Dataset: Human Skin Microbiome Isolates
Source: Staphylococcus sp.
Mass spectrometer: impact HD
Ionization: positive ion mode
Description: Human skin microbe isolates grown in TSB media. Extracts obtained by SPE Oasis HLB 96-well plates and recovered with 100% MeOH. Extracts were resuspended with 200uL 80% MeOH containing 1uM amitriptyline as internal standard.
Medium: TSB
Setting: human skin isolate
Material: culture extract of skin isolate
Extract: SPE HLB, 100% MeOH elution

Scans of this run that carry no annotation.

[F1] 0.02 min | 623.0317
289.931, 6%; 290.916, 5%; 329.948, 4%; 331.945, 13%; 333.939, 4%; 351.951, 8%; 393.964, 22%; 395.961, 4%; 413.972, 13%; 415.967, 12%; 455.983, 19%; 457.980, 7%; 475.990, 22%; 477.986, 38%; 540.004, 100%; 541.007, 9%; 558.016, 31%; 623.032, 98%

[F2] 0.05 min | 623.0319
269.925, 4%; 289.931, 5%; 290.916, 4%; 331.945, 10%; 351.950, 8%; 353.947, 5%; 373.956, 4%; 393.964, 23%; 413.970, 11%; 415.966, 12%; 455.983, 18%; 457.979, 5%; 475.989, 21%; 477.985, 38%; 540.004, 92%; 541.006, 8%; 558.016, 33%; 623.031, 100%

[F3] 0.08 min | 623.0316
289.930, 5%; 331.944, 11%; 333.942, 4%; 351.952, 10%; 393.963, 20%; 413.971, 12%; 415.966, 14%; 455.982, 18%; 457.978, 7%; 475.990, 19%; 477.986, 35%; 540.003, 96%; 541.009, 8%; 558.015, 34%; 623.031, 100%

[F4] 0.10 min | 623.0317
289.932, 6%; 331.943, 11%; 351.950, 7%; 353.949, 5%; 393.963, 20%; 413.971, 13%; 415.966, 13%; 455.982, 19%; 457.978, 7%; 475.989, 19%; 477.985, 35%; 478.985, 4%; 540.003, 91%; 541.007, 10%; 558.015, 31%; 623.031, 100%

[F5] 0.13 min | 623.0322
269.924, 5%; 289.933, 6%; 290.915, 4%; 331.945, 11%; 351.951, 7%; 353.946, 5%; 393.963, 21%; 413.971, 15%; 415.966, 13%; 455.982, 18%; 457.978, 6%; 475.991, 21%; 477.986, 36%; 540.004, 98%; 541.007, 9%; 558.015, 36%; 623.032, 100%

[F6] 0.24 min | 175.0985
70.032, 100%; 71.033, 6%; 72.048, 9%; 84.049, 11%; 102.994, 5%; 116.044, 18%; 130.072, 26%; 137.043, 6%; 158.070, 5%; 175.098, 4%

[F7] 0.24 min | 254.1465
98.031, 11%; 125.045, 20%; 167.097, 37%; 194.110, 12%; 195.094, 100%; 196.097, 8%; 254.147, 11%

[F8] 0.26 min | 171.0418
106.037, 6%; 124.050, 9%; 134.035, 100%; 135.039, 14%; 152.048, 19%

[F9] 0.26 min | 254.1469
98.031, 12%; 125.045, 21%; 167.097, 39%; 194.110, 13%; 195.094, 100%; 196.098, 8%; 254.147, 11%

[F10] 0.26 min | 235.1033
70.032, 5%; 82.021, 8%; 83.029, 5%; 93.015, 5%; 110.044, 100%; 111.047, 5%; 121.013, 4%; 146.037, 7%; 154.051, 5%; 162.081, 16%; 166.040, 5%; 207.107, 8%; 217.092, 8%; 235.103, 53%

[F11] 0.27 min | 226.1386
70.032, 12%; 84.049, 13%; 112.049, 9%; 125.045, 100%; 126.049, 5%; 136.087, 4%; 153.043, 8%; 154.051, 50%; 169.076, 4%; 181.114, 17%; 209.111, 87%; 210.114, 7%; 226.138, 6%

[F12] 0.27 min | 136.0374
91.994, 19%; 94.010, 6%; 109.023, 7%; 119.009, 100%; 120.010, 6%; 136.037, 48%

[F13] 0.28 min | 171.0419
106.037, 7%; 124.050, 9%; 134.035, 100%; 135.039, 13%; 152.048, 19%

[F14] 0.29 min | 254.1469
98.031, 12%; 125.045, 23%; 167.097, 42%; 194.110, 12%; 195.094, 100%; 196.097, 8%; 254.147, 10%

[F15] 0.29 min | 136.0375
91.024, 6%; 91.994, 19%; 94.010, 7%; 109.022, 6%; 119.009, 100%; 120.011, 4%; 136.037, 53%

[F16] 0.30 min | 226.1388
70.032, 9%; 84.049, 14%; 98.031, 5%; 112.049, 9%; 125.045, 100%; 126.050, 4%; 153.042, 6%; 154.051, 49%; 181.077, 6%; 181.113, 14%; 209.111, 75%; 210.115, 7%; 211.125, 5%

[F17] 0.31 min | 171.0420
106.037, 6%; 124.050, 10%; 134.036, 100%; 135.039, 14%; 152.048, 19%; 171.042, 5%

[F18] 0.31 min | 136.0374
91.994, 20%; 94.010, 7%; 109.023, 6%; 119.009, 100%; 120.011, 6%; 136.037, 48%

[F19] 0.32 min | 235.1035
70.032, 5%; 82.021, 9%; 83.029, 4%; 93.015, 5%; 110.044, 100%; 128.024, 7%; 138.041, 4%; 146.037, 37%; 149.048, 5%; 154.052, 6%; 162.081, 19%; 166.040, 6%; 207.106, 11%; 217.091, 11%; 235.103, 63%

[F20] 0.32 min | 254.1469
98.031, 11%; 125.045, 20%; 166.113, 4%; 167.097, 40%; 194.110, 12%; 195.094, 100%; 196.097, 7%; 254.146, 11%

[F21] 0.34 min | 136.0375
91.024, 16%; 91.994, 15%; 94.010, 8%; 103.026, 5%; 107.021, 17%; 109.023, 6%; 119.009, 100%; 136.037, 45%

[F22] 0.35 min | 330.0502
86.065, 6%; 91.024, 5%; 98.955, 4%; 119.022, 17%; 123.018, 34%; 136.049, 100%; 137.054, 7%; 147.021, 22%; 165.033, 79%; 166.038, 6%; 182.061, 48%; 199.090, 7%

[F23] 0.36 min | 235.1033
70.032, 6%; 82.021, 8%; 83.029, 7%; 93.015, 6%; 110.044, 100%; 111.046, 5%; 128.024, 14%; 146.037, 61%; 154.051, 5%; 162.081, 15%; 166.040, 4%; 207.106, 6%; 217.091, 7%; 235.103, 45%

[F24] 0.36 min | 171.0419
70.032, 18%; 72.011, 5%; 96.051, 5%; 98.032, 5%; 106.037, 7%; 124.048, 5%; 130.040, 10%; 134.035, 100%; 135.039, 16%; 146.036, 18%; 152.047, 25%; 169.075, 8%

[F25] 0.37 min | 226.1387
70.032, 14%; 84.050, 13%; 98.031, 4%; 112.049, 8%; 125.045, 98%; 126.049, 5%; 136.087, 5%; 153.043, 9%; 154.051, 52%; 181.114, 20%; 209.111, 100%; 210.114, 8%; 226.139, 7%

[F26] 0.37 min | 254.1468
98.031, 13%; 125.045, 23%; 166.113, 6%; 167.097, 47%; 194.110, 20%; 195.094, 100%; 196.098, 9%; 254.147, 13%

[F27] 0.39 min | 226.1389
70.032, 18%; 84.049, 23%; 98.031, 6%; 99.063, 12%; 112.049, 13%; 113.007, 7%; 125.045, 95%; 127.061, 19%; 138.103, 11%; 153.043, 8%; 154.051, 48%; 181.077, 7%; 181.114, 17%; 183.129, 11%; 209.111, 100%; 210.113, 10%; 211.126, 20%; 226.138, 6%

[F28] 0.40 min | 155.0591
70.032, 64%; 82.034, 38%; 83.040, 5%; 85.008, 12%; 98.031, 9%; 99.063, 8%; 108.041, 3%; 110.032, 4%; 123.029, 4%; 124.038, 6%; 125.045, 4%; 127.061, 40%; 130.039, 5%; 153.043, 3%; 155.059, 100%

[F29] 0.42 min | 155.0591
70.032, 69%; 82.034, 40%; 83.042, 5%; 83.983, 4%; 85.009, 19%; 92.990, 3%; 98.030, 6%; 99.063, 15%; 110.033, 6%; 112.001, 3%; 114.015, 4%; 123.029, 4%; 124.037, 15%; 127.061, 44%; 130.040, 3%; 138.032, 3%; 153.042, 3%; 155.059, 100%

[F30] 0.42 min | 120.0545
77.006, 36%; 91.024, 41%; 92.027, 6%; 95.020, 13%; 102.019, 7%; 103.026, 100%; 104.029, 9%; 105.016, 10%; 118.039, 11%; 120.055, 9%

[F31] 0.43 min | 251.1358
98.031, 9%; 110.044, 16%; 125.045, 19%; 167.097, 31%; 178.114, 5%; 194.110, 7%; 195.094, 100%

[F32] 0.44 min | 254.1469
98.031, 10%; 125.045, 20%; 167.097, 30%; 194.110, 6%; 195.094, 100%; 196.098, 8%; 254.146, 8%

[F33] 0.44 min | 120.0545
65.004, 5%; 77.007, 36%; 91.024, 61%; 93.041, 6%; 95.020, 17%; 102.018, 7%; 103.026, 100%; 104.029, 7%; 105.017, 17%; 118.038, 14%; 120.054, 13%

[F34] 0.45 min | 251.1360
98.031, 10%; 110.044, 24%; 125.045, 20%; 167.097, 30%; 178.114, 9%; 194.110, 6%; 195.094, 100%; 251.136, 6%

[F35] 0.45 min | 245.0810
84.014, 5%; 120.055, 4%; 125.045, 55%; 153.079, 16%; 181.077, 100%; 182.080, 8%

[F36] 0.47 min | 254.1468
98.031, 9%; 125.045, 19%; 167.097, 29%; 194.110, 5%; 195.094, 100%; 196.097, 9%; 254.147, 9%

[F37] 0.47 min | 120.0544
65.005, 6%; 77.007, 21%; 91.024, 36%; 95.019, 9%; 102.019, 9%; 103.026, 100%; 104.028, 7%; 105.017, 6%; 118.039, 11%; 120.054, 13%

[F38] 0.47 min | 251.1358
98.031, 9%; 110.044, 40%; 125.045, 20%; 167.097, 29%; 178.114, 13%; 194.110, 5%; 195.094, 100%; 251.135, 9%

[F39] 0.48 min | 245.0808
125.045, 48%; 153.080, 13%; 181.077, 100%; 182.080, 6%

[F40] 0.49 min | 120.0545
77.006, 28%; 78.008, 6%; 81.002, 5%; 91.024, 57%; 92.029, 7%; 93.041, 7%; 95.019, 21%; 102.018, 9%; 103.026, 100%; 104.028, 16%; 105.017, 13%; 118.039, 13%; 120.054, 21%

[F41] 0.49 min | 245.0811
84.013, 4%; 120.054, 5%; 125.045, 41%; 153.080, 12%; 181.077, 100%; 182.081, 7%

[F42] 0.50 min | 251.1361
70.032, 5%; 82.021, 4%; 93.015, 5%; 98.031, 11%; 110.044, 53%; 120.055, 6%; 125.045, 22%; 166.040, 4%; 167.097, 34%; 178.113, 15%; 194.111, 7%; 195.094, 100%; 196.097, 4%; 251.135, 12%

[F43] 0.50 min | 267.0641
98.031, 4%; 100.047, 13%; 103.026, 5%; 107.021, 5%; 110.044, 5%; 120.054, 100%; 121.058, 8%; 130.977, 15%; 136.051, 6%; 148.989, 14%; 166.065, 19%; 167.002, 6%; 176.034, 7%; 176.987, 6%; 183.129, 10%; 203.061, 9%; 211.125, 13%; 267.064, 9%

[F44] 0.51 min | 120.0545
77.006, 32%; 91.024, 47%; 92.028, 6%; 95.020, 11%; 102.018, 14%; 103.026, 100%; 104.029, 14%; 105.016, 14%; 118.039, 12%; 120.054, 16%

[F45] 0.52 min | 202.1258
70.032, 9%; 86.065, 6%; 96.051, 5%; 100.047, 15%; 114.065, 7%; 128.118, 7%; 138.104, 12%; 156.116, 100%; 157.119, 5%

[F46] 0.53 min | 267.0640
98.030, 5%; 100.047, 13%; 103.026, 9%; 107.021, 4%; 120.054, 100%; 121.058, 6%; 130.977, 10%; 136.051, 5%; 148.989, 8%; 166.065, 23%; 167.002, 5%; 176.035, 8%; 176.987, 7%; 183.130, 11%; 203.061, 8%; 211.127, 14%; 267.065, 9%

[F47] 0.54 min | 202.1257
70.032, 11%; 82.034, 6%; 86.066, 8%; 96.052, 6%; 100.047, 16%; 114.064, 9%; 128.117, 6%; 130.041, 5%; 138.104, 16%; 156.116, 100%; 157.120, 5%

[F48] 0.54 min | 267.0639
98.030, 5%; 100.047, 12%; 103.026, 8%; 107.021, 6%; 120.054, 100%; 121.058, 8%; 130.976, 18%; 131.023, 6%; 136.052, 6%; 148.988, 10%; 166.065, 24%; 167.001, 5%; 176.036, 6%; 183.129, 13%; 203.059, 8%; 211.127, 17%; 267.063, 10%

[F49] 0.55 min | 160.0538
115.027, 21%; 117.030, 16%; 130.040, 100%; 131.046, 12%; 132.056, 26%; 142.041, 7%; 143.049, 29%; 160.054, 41%

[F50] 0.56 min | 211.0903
70.031, 33%; 86.029, 28%; 91.024, 14%; 94.035, 16%; 98.031, 69%; 114.027, 80%; 118.038, 44%; 120.018, 29%; 122.042, 9%; 128.024, 11%; 132.020, 28%; 146.037, 78%; 147.039, 9%; 152.048, 16%; 168.034, 17%; 170.050, 10%; 174.034, 13%; 211.090, 100%

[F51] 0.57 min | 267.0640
70.031, 9%; 98.031, 12%; 100.047, 14%; 103.025, 13%; 107.020, 9%; 110.045, 8%; 120.054, 100%; 121.057, 11%; 130.977, 24%; 148.990, 17%; 166.065, 19%; 166.102, 10%; 176.035, 15%; 176.986, 9%; 183.130, 27%; 203.061, 15%; 211.127, 36%; 267.064, 14%

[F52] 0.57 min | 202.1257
70.031, 8%; 82.033, 7%; 86.066, 7%; 96.052, 5%; 100.047, 15%; 114.065, 8%; 128.119, 5%; 138.103, 11%; 156.116, 100%; 157.118, 4%

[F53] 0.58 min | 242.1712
70.031, 8%; 84.049, 25%; 85.008, 10%; 86.066, 14%; 112.049, 18%; 113.007, 11%; 113.080, 35%; 120.054, 8%; 125.045, 32%; 141.078, 56%; 152.121, 29%; 153.080, 8%; 169.076, 7%; 170.084, 7%; 181.078, 100%; 197.147, 35%; 225.143, 66%; 226.146, 6%

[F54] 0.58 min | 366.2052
70.031, 13%; 86.066, 12%; 110.044, 100%; 120.054, 24%; 136.051, 16%; 156.054, 16%; 166.040, 70%; 166.064, 10%; 169.077, 16%; 178.114, 29%; 181.078, 9%; 190.114, 9%; 203.085, 20%; 223.139, 19%; 234.108, 33%; 235.103, 30%; 251.135, 35%; 253.115, 9%

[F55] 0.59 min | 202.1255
70.032, 11%; 82.034, 4%; 86.066, 12%; 96.051, 7%; 100.047, 17%; 114.064, 11%; 128.118, 5%; 138.104, 11%; 156.116, 100%; 157.119, 6%

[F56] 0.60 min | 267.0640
84.050, 12%; 98.031, 33%; 107.021, 11%; 110.042, 20%; 120.055, 30%; 130.976, 66%; 136.049, 13%; 141.079, 12%; 148.989, 46%; 166.103, 23%; 167.001, 17%; 176.034, 17%; 176.986, 18%; 183.129, 92%; 194.999, 10%; 203.061, 20%; 211.127, 100%; 267.065, 19%

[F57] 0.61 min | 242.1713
84.050, 38%; 85.009, 22%; 86.065, 21%; 112.048, 28%; 113.007, 21%; 113.080, 56%; 125.047, 16%; 129.076, 12%; 141.078, 100%; 152.121, 45%; 169.077, 9%; 170.084, 14%; 180.118, 10%; 181.077, 41%; 197.146, 59%; 225.144, 89%; 226.147, 9%; 242.170, 8%

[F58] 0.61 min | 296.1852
70.032, 15%; 84.050, 15%; 86.066, 5%; 110.042, 9%; 120.055, 10%; 125.045, 55%; 127.059, 7%; 129.079, 4%; 136.038, 11%; 153.044, 7%; 154.051, 19%; 179.099, 9%; 181.113, 16%; 209.111, 100%; 210.114, 10%; 211.124, 9%; 278.171, 7%; 296.185, 35%

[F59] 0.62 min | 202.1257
70.032, 8%; 82.033, 6%; 86.066, 10%; 96.051, 5%; 100.047, 17%; 114.065, 9%; 128.118, 6%; 130.040, 4%; 138.103, 9%; 156.116, 100%; 157.119, 5%

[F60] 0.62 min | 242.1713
84.050, 36%; 85.009, 12%; 86.066, 29%; 96.051, 10%; 112.048, 32%; 113.007, 15%; 113.080, 65%; 114.016, 8%; 129.077, 9%; 141.078, 93%; 152.121, 39%; 169.077, 7%; 170.083, 15%; 180.118, 9%; 181.077, 12%; 197.146, 52%; 225.143, 100%; 226.145, 8%

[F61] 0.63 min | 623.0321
289.931, 7%; 311.936, 4%; 331.944, 13%; 351.952, 7%; 353.947, 5%; 373.957, 4%; 393.964, 23%; 395.959, 4%; 413.969, 15%; 415.966, 14%; 455.983, 20%; 457.978, 6%; 475.989, 21%; 477.985, 38%; 540.004, 93%; 541.008, 10%; 558.014, 33%; 623.032, 100%

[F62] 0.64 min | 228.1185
70.032, 16%; 84.013, 11%; 84.050, 6%; 85.009, 24%; 86.066, 14%; 96.051, 10%; 113.007, 11%; 113.080, 56%; 120.055, 11%; 124.052, 4%; 125.046, 11%; 141.078, 100%; 142.082, 5%; 159.070, 17%; 169.075, 13%; 181.078, 22%; 209.074, 7%; 211.090, 16%

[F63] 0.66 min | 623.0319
289.933, 6%; 331.944, 13%; 351.951, 8%; 353.946, 5%; 373.955, 5%; 393.964, 19%; 395.959, 5%; 413.971, 14%; 415.966, 12%; 455.984, 17%; 457.979, 6%; 475.991, 22%; 477.985, 36%; 540.004, 100%; 541.005, 10%; 558.016, 33%; 623.032, 98%

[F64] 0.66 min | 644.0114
70.033, 13%; 199.091, 14%; 226.142, 13%; 227.087, 68%; 234.092, 23%; 244.115, 13%; 244.152, 89%; 266.101, 12%; 328.142, 17%; 330.103, 54%; 442.186, 20%; 460.199, 100%; 461.202, 14%; 580.304, 78%; 581.310, 34%; 642.292, 15%; 642.344, 12%; 644.011, 40%

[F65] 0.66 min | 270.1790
70.032, 5%; 86.065, 5%; 98.031, 20%; 110.036, 5%; 113.080, 8%; 130.977, 10%; 138.103, 11%; 141.078, 13%; 148.989, 9%; 166.101, 15%; 176.987, 4%; 183.129, 72%; 184.134, 7%; 211.127, 100%; 212.129, 7%; 253.152, 6%; 270.179, 16%

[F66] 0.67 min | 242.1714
84.049, 42%; 85.009, 20%; 86.065, 29%; 96.051, 7%; 112.048, 24%; 113.007, 24%; 113.080, 63%; 114.015, 10%; 129.077, 10%; 141.078, 95%; 152.121, 48%; 169.076, 11%; 170.083, 17%; 180.118, 11%; 197.146, 58%; 225.144, 100%; 226.147, 10%; 242.169, 11%

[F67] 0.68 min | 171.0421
70.032, 7%; 84.051, 6%; 103.026, 14%; 110.044, 6%; 118.035, 7%; 124.053, 5%; 128.025, 36%; 130.041, 100%; 131.044, 7%; 133.027, 9%; 134.034, 17%; 145.052, 86%; 146.037, 26%; 147.041, 5%; 155.039, 7%; 171.042, 22%

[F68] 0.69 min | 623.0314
289.930, 6%; 331.944, 12%; 351.952, 9%; 353.947, 5%; 393.963, 20%; 413.971, 14%; 415.966, 12%; 455.982, 18%; 457.979, 5%; 475.989, 21%; 477.986, 39%; 540.004, 97%; 541.007, 9%; 558.015, 35%; 623.031, 100%

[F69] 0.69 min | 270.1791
86.066, 5%; 98.031, 23%; 113.079, 6%; 125.045, 4%; 130.977, 11%; 138.104, 9%; 141.078, 11%; 148.989, 10%; 166.101, 13%; 167.001, 4%; 183.129, 73%; 184.133, 7%; 211.126, 100%; 212.130, 9%; 253.151, 5%; 270.179, 16%

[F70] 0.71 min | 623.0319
289.932, 6%; 290.917, 4%; 291.928, 4%; 331.945, 12%; 351.953, 7%; 353.948, 5%; 373.956, 5%; 393.965, 21%; 413.971, 13%; 415.966, 14%; 455.983, 20%; 457.980, 7%; 475.990, 19%; 477.986, 39%; 540.004, 100%; 541.008, 10%; 558.016, 33%; 623.032, 99%

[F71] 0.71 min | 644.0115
129.075, 16%; 147.090, 16%; 199.090, 26%; 226.141, 25%; 227.086, 27%; 234.091, 21%; 244.151, 100%; 245.155, 16%; 315.191, 14%; 328.141, 20%; 330.102, 100%; 331.104, 15%; 460.198, 68%; 553.285, 15%; 580.309, 76%; 581.308, 32%; 642.323, 19%; 644.011, 72%

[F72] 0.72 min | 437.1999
70.032, 18%; 110.043, 16%; 115.059, 5%; 127.061, 5%; 136.051, 79%; 137.055, 6%; 155.059, 7%; 156.054, 18%; 203.085, 100%; 204.087, 10%; 207.095, 23%; 212.123, 5%; 269.147, 5%

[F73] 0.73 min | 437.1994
70.032, 13%; 110.044, 13%; 127.061, 6%; 136.051, 70%; 137.055, 7%; 155.059, 7%; 156.054, 24%; 203.085, 100%; 204.088, 9%; 207.095, 22%; 212.123, 8%; 269.148, 4%

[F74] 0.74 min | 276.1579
84.050, 33%; 91.024, 69%; 103.026, 10%; 112.048, 17%; 113.007, 14%; 116.044, 10%; 120.055, 93%; 129.077, 12%; 130.040, 22%; 136.051, 30%; 147.068, 12%; 175.066, 83%; 186.108, 38%; 203.063, 15%; 231.133, 44%; 259.130, 100%; 260.137, 10%; 276.156, 13%
